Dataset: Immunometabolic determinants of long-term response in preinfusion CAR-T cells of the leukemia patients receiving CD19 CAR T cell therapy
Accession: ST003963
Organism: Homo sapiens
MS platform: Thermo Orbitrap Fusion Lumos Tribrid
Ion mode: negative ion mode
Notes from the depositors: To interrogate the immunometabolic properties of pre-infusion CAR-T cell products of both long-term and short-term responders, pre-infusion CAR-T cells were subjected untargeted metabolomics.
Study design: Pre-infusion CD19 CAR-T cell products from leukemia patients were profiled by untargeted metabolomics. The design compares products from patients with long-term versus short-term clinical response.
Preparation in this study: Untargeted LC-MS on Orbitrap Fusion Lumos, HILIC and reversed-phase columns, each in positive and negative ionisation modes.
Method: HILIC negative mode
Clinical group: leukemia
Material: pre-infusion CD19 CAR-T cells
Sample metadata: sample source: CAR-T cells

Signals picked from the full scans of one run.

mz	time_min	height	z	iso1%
355.0425	6.35	6.7e4	-	-
424.0464	6.35	6.5e4	-	-
178.2924	6.35	5.2e4	-	-
127.0513	6.35	3.1e4	-	-
202.0995	6.36	2.1e5	-	-
330.1110	6.36	1.5e5	-	-
294.1002	6.36	1.1e5	-	-
105.0743	6.36	1.1e5	-	-
316.0822	6.36	9.6e4	-	-
202.1128	6.36	8.1e4	-	-
229.0477	6.36	7.7e4	-	-
150.8161	6.36	5.3e4	-	-
679.1453	6.36	5.2e4	-	-
257.0194	6.36	4.9e4	-	-
333.0608	6.36	4.9e4	-	-
701.1276	6.36	4.8e4	-	-
189.0262	6.36	3.6e4	-	-
124.0039	6.36	3.1e4	-	-
513.1285	6.37	2.9e5	-	-
202.0963	6.37	2.2e5	-	-
161.0456	6.37	2.1e5	-	-
202.1057	6.37	1.0e5	-	-
87.0637	6.37	9.5e4	-	-
236.0482	6.37	8.8e4	-	-
133.0602	6.37	7.8e4	-	-
324.1275	6.37	6.9e4	-	-
371.1367	6.37	6.5e4	-	-
149.0641	6.37	5.1e4	-	-
548.1350	6.37	3.8e4	-	-
199.0234	6.37	3.7e4	-	-
131.0906	6.37	3.2e4	-	-
535.1104	6.38	2.0e5	-	-
231.0112	6.38	1.6e5	-	-
346.1093	6.38	1.6e5	-	-
360.1372	6.38	1.4e5	-	-
233.0738	6.38	1.4e5	-	-
202.4760	6.38	1.2e5	-	-
258.0303	6.38	1.1e5	-	-
201.3519	6.38	8.0e4	-	-
202.8095	6.38	7.5e4	-	-
